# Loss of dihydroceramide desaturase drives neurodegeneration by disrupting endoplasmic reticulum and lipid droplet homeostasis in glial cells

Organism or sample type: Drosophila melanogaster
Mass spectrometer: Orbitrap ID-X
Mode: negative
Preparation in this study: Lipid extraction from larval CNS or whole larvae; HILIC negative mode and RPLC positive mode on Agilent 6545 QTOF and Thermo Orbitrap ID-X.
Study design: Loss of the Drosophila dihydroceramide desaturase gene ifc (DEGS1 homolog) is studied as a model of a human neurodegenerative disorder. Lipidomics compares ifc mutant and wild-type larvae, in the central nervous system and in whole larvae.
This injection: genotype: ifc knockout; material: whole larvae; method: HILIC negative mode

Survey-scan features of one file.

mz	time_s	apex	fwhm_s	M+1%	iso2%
159.031	98	4.5e4	4	8	-
154.947	98	1.7e4	12	-	-
109.942	99	6.7e4	2	-	-
222.044	99	4.8e4	7	-	-
342.228	99	1.7e4	12	-	-
128.035	99	1.6e5	3	-	-
92.025	99	1.1e5	3	-	-
141.021	99	6.7e4	7	9	-
88.041	99	6.4e4	2	-	-
127.076	100	9.8e4	4	8	-
157.052	100	6.6e4	2	-	-
112.052	100	6.5e4	17	-	-
97.041	100	4.9e4	14	7	-
117.929	100	4.7e4	7	9	-
208.098	100	3.7e4	10	15	-
123.045	100	2.9e4	7	-	-
162.023	100	1.4e4	9	-	-
90.010	100	7.2e4	5	6	-
159.031	100	4.2e4	6	-	-
162.031	100	1.5e4	11	-	-
276.055	100	1.3e4	7	-	-
115.040	101	3.0e4	9	-	-
96.009	101	2.5e4	14	-	-
110.940	101	1.9e5	9	-	-
128.035	101	1.7e5	6	-	-
166.054	101	1.7e5	12	-	-
112.986	101	5.9e4	10	-	-
73.029	101	5.4e4	3	-	-
126.935	101	1.5e4	10	-	-
107.025	101	7.4e4	6	-	-
277.123	101	6.8e4	7	12	-
153.023	101	5.4e4	12	-	-
111.020	101	4.4e4	8	-	-
139.938	101	4.1e4	11	-	-
96.970	101	4.1e4	13	-	-
201.125	101	3.8e4	7	13	-
132.020	101	2.9e4	13	-	-
120.057	101	2.7e4	6	-	-
237.125	101	2.6e4	10	14	-
85.004	101	2.4e4	12	-	-
133.041	101	2.3e4	12	-	-
216.064	101	2.3e4	12	13	-
114.934	101	2.1e4	10	-	-
110.025	101	2.1e4	11	-	-
143.036	101	1.6e4	8	-	-
148.052	101	1.6e4	10	-	-
339.200	101	1.3e4	8	-	-
138.941	101	1.2e4	13	-	-
163.026	101	1.2e4	9	-	-
112.052	102	6.3e4	4	-	-
130.041	102	4.1e4	14	-	-
100.023	103	6.8e4	8	-	-
480.311	103	3.0e4	2	32	-
325.184	103	2.6e4	11	29	-
190.074	103	1.2e4	6	-	-
129.019	103	1.5e5	2	-	-
92.025	103	1.3e5	6	4	-
109.942	103	8.8e4	6	-	-
121.041	103	6.5e4	16	-	-
99.926	103	5.7e4	12	-	-
109.041	103	1.8e4	28	-	-
122.036	103	1.7e4	13	-	-
202.079	104	1.1e5	5	-	-
119.025	104	8.3e4	10	-	-
144.012	104	7.1e4	7	-	-
106.041	104	4.4e4	11	-	-
96.960	104	2.8e4	10	-	-
112.004	104	2.3e4	16	-	-
118.041	104	2.2e4	14	-	-
225.161	104	1.7e4	2	-	-
144.057	104	1.6e4	15	-	-
98.967	104	1.5e4	9	-	-
116.934	104	1.1e5	10	-	-
76.970	104	9.3e4	8	-	-
116.025	104	9.1e4	6	-	-
141.021	104	7.3e4	4	-	-
117.929	104	6.4e4	5	-	-
111.937	104	3.2e4	11	-	-
232.119	104	2.2e4	3	-	-
125.899	104	2.1e4	3	-	-
120.020	104	1.9e4	9	-	-
139.051	104	1.9e4	2	-	-
118.927	104	1.5e4	10	-	-
156.067	104	1.3e4	2	-	-
647.370	105	2.0e5	2	-	-
186.114	105	1.2e5	2	-	-
173.489	105	1.2e5	2	-	-
257.078	105	1.1e5	2	-	-
178.051	105	1.1e5	4	20	-
111.020	105	7.4e4	4	-	-
123.902	105	7.1e4	4	-	-
117.056	105	6.8e4	2	-	-
270.110	105	6.5e4	3	-	-
232.056	105	6.5e4	3	-	-
422.230	105	6.0e4	3	-	-
121.029	105	4.9e4	4	-	-
673.384	105	4.2e4	3	-	-
193.075	105	3.9e4	2	-	-
123.020	105	3.5e4	3	-	-
145.051	105	3.4e4	3	-	-
318.167	105	3.3e4	2	-	-
147.030	105	2.9e4	12	-	-
152.072	105	2.5e4	2	-	-
103.004	105	2.5e4	9	-	-
125.900	105	2.4e4	6	-	-
176.039	105	2.3e4	2	-	-
311.169	105	2.2e4	12	-	-
144.020	105	2.2e4	5	-	-
134.036	105	2.1e4	4	-	-
84.009	105	1.8e4	3	-	-
274.094	105	1.8e4	2	-	-
173.082	105	1.6e4	2	-	-
279.136	105	1.4e4	2	-	-
94.005	105	1.3e4	11	-	-
213.125	105	1.7e5	2	14	-
424.247	105	1.5e5	2	29	-
161.009	105	1.4e5	2	-	-
645.355	105	6.7e4	2	-	-
476.280	105	6.2e4	4	-	-
451.266	105	5.9e4	3	-	-
321.147	105	5.6e4	2	-	-
225.088	105	5.0e4	2	-	-
153.031	105	4.5e4	2	-	-
101.024	105	4.2e4	8	-	-
619.339	105	4.0e4	2	-	-
253.218	105	3.8e4	3	-	-
122.037	105	3.6e4	3	-	-
258.146	105	3.5e4	4	-	-
99.009	105	3.1e4	2	-	-
251.104	105	3.1e4	3	-	-
210.052	105	2.7e4	2	-	-
149.045	105	2.7e4	5	-	-
373.114	105	2.6e4	2	-	-
425.111	105	2.5e4	4	-	-
111.009	105	2.4e4	4	-	-
150.056	105	2.3e4	2	-	-
159.030	105	2.1e4	4	-	-
582.344	105	1.9e4	3	-	-
176.072	105	1.8e4	3	-	-
288.157	105	1.7e4	3	-	-
367.189	105	1.7e4	4	-	-
188.093	105	1.4e4	3	-	-
359.193	105	1.4e4	4	-	-
337.093	105	1.4e4	2	-	-
71.014	106	1.6e5	2	-	-
107.050	106	1.4e5	2	-	-
130.051	106	8.7e4	6	-	-
226.055	106	5.3e4	2	-	-
172.063	106	4.4e4	2	-	-
147.066	106	4.0e4	3	-	-
378.177	106	3.4e4	2	-	-
400.220	106	3.4e4	3	-	-
297.037	106	3.2e4	4	-	-
556.327	106	2.9e4	3	-	-
165.032	106	2.9e4	3	-	-
222.097	106	2.6e4	2	-	-
144.030	106	2.4e4	2	-	-
102.020	106	2.3e4	3	-	-
125.036	106	2.1e4	9	-	-
173.046	106	1.4e4	4	-	-
138.031	106	5.5e4	3	-	-
292.100	106	4.0e4	3	-	-
102.056	106	2.9e4	3	-	-
221.006	106	2.8e4	3	-	-
153.056	106	1.2e5	3	-	-
173.488	106	8.1e4	4	-	-
131.071	106	3.7e4	3	-	-
103.040	107	1.9e5	3	-	-
221.093	107	1.5e5	4	-	-
256.037	107	1.3e5	2	-	-
513.081	107	8.3e4	3	22	-
221.012	107	5.8e4	3	-	-
258.146	107	4.3e4	2	-	-
267.147	107	3.3e4	4	-	-
142.051	107	1.8e4	6	-	-
172.098	107	1.6e4	4	-	-
254.982	107	6.2e4	4	-	-
244.130	107	5.8e4	4	-	-
316.120	107	5.6e4	2	-	-
339.157	107	4.8e4	4	-	-
437.215	107	4.5e4	2	-	-
651.159	107	4.3e4	2	-	-
222.077	107	3.4e4	3	-	-
300.135	107	1.9e4	3	-	-
325.074	107	1.8e4	3	-	-
281.114	107	1.4e4	3	-	-
318.109	108	1.2e5	4	17	-
160.061	108	9.2e4	5	-	-
135.045	108	5.1e4	7	-	-
585.057	108	5.0e4	4	33	-
167.035	108	4.9e4	5	-	-
292.024	108	4.8e4	2	-	-
268.094	108	4.8e4	6	-	-
169.075	108	4.5e4	4	-	-
329.066	108	4.3e4	4	17	-
146.082	108	3.7e4	4	-	-
252.088	108	1.6e4	2	-	-
209.057	108	1.5e4	2	-	-
217.053	108	1.5e4	3	-	-
278.115	108	1.5e4	3	-	-
293.116	108	1.4e4	4	-	-
274.120	108	1.3e4	3	-	-
201.088	108	1.5e4	7	-	-
352.225	108	1.5e4	3	-	-
119.050	108	1.3e4	2	-	-
103.040	109	1.8e5	2	-	-
163.040	109	2.9e4	4	-	-
154.051	109	1.4e4	4	-	-
119.035	109	8.0e4	3	-	-
148.040	109	5.1e4	4	-	-
250.039	109	3.7e4	4	-	-
203.104	109	1.6e4	4	-	-
234.063	109	1.3e4	3	-	-
243.081	110	1.1e5	4	9	-
191.020	110	9.7e4	7	-	-
110.940	110	8.6e4	2	-	-
113.036	110	7.2e4	6	-	-
99.020	110	5.8e4	3	10	-
353.087	110	2.7e4	17	26	-
277.119	110	2.2e4	8	-	-
176.040	110	2.1e4	6	-	-
112.040	110	1.6e4	5	-	-
112.999	110	1.6e4	3	-	-
130.041	110	1.5e4	3	-	-
108.996	110	1.4e4	5	-	-
111.020	110	5.3e4	3	-	-
74.025	110	3.6e4	3	-	-
103.040	110	1.5e5	3	-	-
91.030	110	6.7e4	2	-	-
116.035	111	7.7e4	5	6	-
201.113	111	3.6e4	5	15	-
165.019	111	2.7e4	7	-	-
161.045	111	2.1e4	6	-	-
137.940	111	1.1e5	4	-	-
114.936	111	6.9e4	3	-	-
112.052	111	6.6e4	8	-	-
91.030	112	8.5e4	52	8	-
114.020	112	4.4e4	6	-	-
109.942	112	3.1e4	20	-	-
357.089	112	1.8e4	6	-	-
131.010	112	1.3e4	6	-	-
172.958	112	1.2e4	7	-	-
91.022	112	1.4e5	43	-	-
171.066	112	1.3e5	9	-	-
111.020	112	7.3e4	4	-	-
115.076	112	4.7e4	7	-	-
225.186	112	4.2e4	53	18	-
121.029	112	2.8e4	51	-	-
281.249	112	2.8e4	70	-	-
93.001	112	2.7e4	52	-	-
157.052	112	2.4e4	6	-	-
88.004	112	1.8e4	45	-	-
97.041	113	5.2e4	9	-	-
127.076	113	4.8e4	9	9	-
141.021	113	3.9e4	17	-	-
114.056	113	3.8e4	8	-	-
129.092	113	3.0e4	9	-	-
284.268	113	2.7e4	69	-	-
82.030	113	2.5e4	43	-	-
83.025	114	1.0e5	12	-	-
143.108	114	9.5e4	10	-	-
157.123	114	7.4e4	73	-	-
93.035	114	6.2e4	3	-	-
124.991	114	3.5e4	15	-	-
324.194	114	2.1e4	7	-	-
136.943	114	1.5e5	46	-	-
88.040	114	8.7e4	4	-	-
114.936	114	6.2e4	5	-	-
100.004	114	5.8e4	3	-	-
129.019	114	5.6e4	20	-	-
95.980	114	5.4e4	9	-	-
147.066	114	3.1e4	17	-	-
103.040	115	1.3e5	6	-	-
76.970	115	1.2e5	9	-	-
99.020	115	8.0e4	7	-	-
78.959	115	2.3e4	3	-	-
115.076	117	4.6e4	7	-	-
150.056	117	3.9e4	19	-	-
90.010	117	3.6e4	18	-	-
157.052	117	2.0e4	2	-	-
99.020	117	6.4e4	3	-	-
97.041	117	4.7e4	2	-	-
747.675	117	2.4e4	3	52	-
231.007	118	1.7e5	3	-	-
748.343	118	1.6e4	8	80	-
100.004	118	7.8e4	5	-	-
75.009	118	1.5e4	39	-	-
137.024	119	1.3e5	3	-	-
195.049	119	8.0e4	14	-	-
748.009	119	2.9e4	7	-	-
88.040	119	8.3e4	4	-	-
100.004	120	7.3e4	3	-	-
155.010	121	9.9e4	5	-	-
112.052	121	6.9e4	3	-	-
97.041	121	5.1e4	13	-	-
173.488	121	1.4e4	5	-	-
160.040	121	1.3e5	7	8	-
199.098	121	4.6e4	14	-	-
157.052	121	2.0e4	10	-	-
387.023	121	1.4e4	8	-	-
178.087	122	2.0e4	7	-	-
96.977	122	3.6e4	21	-	-
78.959	123	1.3e5	2	-	-
160.040	124	1.1e5	4	-	-
192.067	124	1.1e5	7	11	-
117.929	124	1.9e4	33	-	-
96.970	124	7.6e4	3	-	-
146.046	124	4.6e4	46	-	-
210.077	124	3.7e4	7	13	-
208.029	124	1.3e4	7	-	-
80.917	125	2.5e4	2	-	-
99.045	125	1.9e4	16	-	-
103.040	125	7.7e4	3	-	-
115.076	125	4.7e4	10	-	-
78.919	125	2.1e4	3	-	-
88.040	127	8.6e4	7	-	-
103.040	128	7.0e4	2	-	-
88.041	128	7.5e4	4	-	-
112.052	128	6.1e4	7	-	-
103.040	129	7.0e4	2	-	-
116.929	130	1.8e5	23	-	-
179.056	130	9.4e4	19	6	-
78.919	130	4.7e4	5	-	-
87.009	130	4.3e4	32	5	-
194.906	130	4.0e4	32	-	-
353.087	130	1.5e4	16	-	-
83.025	131	9.8e4	3	-	-
112.052	131	6.8e4	2	-	-
162.056	131	1.8e4	33	-	-
103.040	131	6.4e4	2	-	-
80.917	132	8.4e4	6	-	-
98.025	132	2.9e4	21	-	-
99.926	132	2.1e4	34	-	-
349.140	132	1.7e5	8	14	3
137.941	132	1.1e5	5	-	-
393.059	132	5.0e4	19	-	-
141.021	132	3.8e4	8	-	-
225.060	132	3.1e4	35	10	-
272.260	132	1.8e4	10	19	-
143.108	133	9.3e4	8	-	-
115.076	133	4.7e4	11	-	-
97.041	135	5.1e4	6	-	-
137.940	135	1.3e5	3	-	-
89.026	135	2.3e4	8	-	-
185.022	136	1.4e5	17	-	-
130.087	136	4.9e4	31	-	-
129.019	136	4.7e4	3	-	-
110.940	136	4.9e4	8	-	-
173.093	136	1.4e4	12	-	-
114.936	137	7.1e4	23	-	-
112.052	137	7.0e4	4	-	-
74.025	137	3.0e4	8	-	-
99.020	138	5.7e4	3	-	-
114.056	138	3.7e4	4	-	-
78.919	139	8.2e4	12	-	-
114.056	139	4.2e4	9	-	-
157.052	139	2.5e4	15	11	-
143.108	140	8.9e4	4	-	-
130.931	140	5.7e4	50	-	-
83.025	140	9.1e4	3	-	-
112.052	140	6.2e4	5	-	-
140.010	140	1.3e4	10	-	-
80.917	141	1.1e5	14	-	-
103.040	142	5.0e4	8	-	-
107.025	142	3.1e4	19	-	-
143.108	143	8.7e4	3	-	-
141.021	143	4.4e4	9	-	-
166.054	143	9.0e4	51	-	-
179.056	143	6.7e4	2	-	-
132.929	143	2.5e4	78	-	-
257.078	144	1.4e4	18	-	-
255.233	144	1.7e5	70	-	-
134.047	144	1.5e5	3	-	-
283.264	144	1.5e5	70	-	-
115.076	144	4.6e4	17	-	-
157.052	144	2.3e4	4	-	-
116.072	144	1.7e4	60	-	-
109.041	144	1.3e4	72	-	-
83.025	145	9.9e4	2	-	-
97.041	146	4.9e4	13	-	-
143.108	146	9.4e4	8	-	-
80.917	146	7.4e4	3	-	-
129.019	147	5.2e4	14	-	-
95.980	147	4.8e4	6	-	-
116.025	147	4.6e4	38	-	-
299.077	147	2.5e4	11	20	-
119.025	147	3.8e4	9	-	-
112.052	149	5.3e4	2	-	-
109.942	149	4.7e4	49	-	-
141.021	149	4.3e4	4	-	-
411.108	150	3.2e4	10	-	-
179.056	150	7.7e4	7	-	-
97.041	150	5.1e4	4	-	-
136.948	150	1.4e4	45	-	-
143.108	151	9.6e4	5	-	-
130.041	151	1.9e4	43	-	-
95.980	152	4.6e4	25	-	-
71.014	152	3.2e4	12	-	-
129.031	152	1.4e4	29	-	-
91.040	152	1.3e5	8	3	-
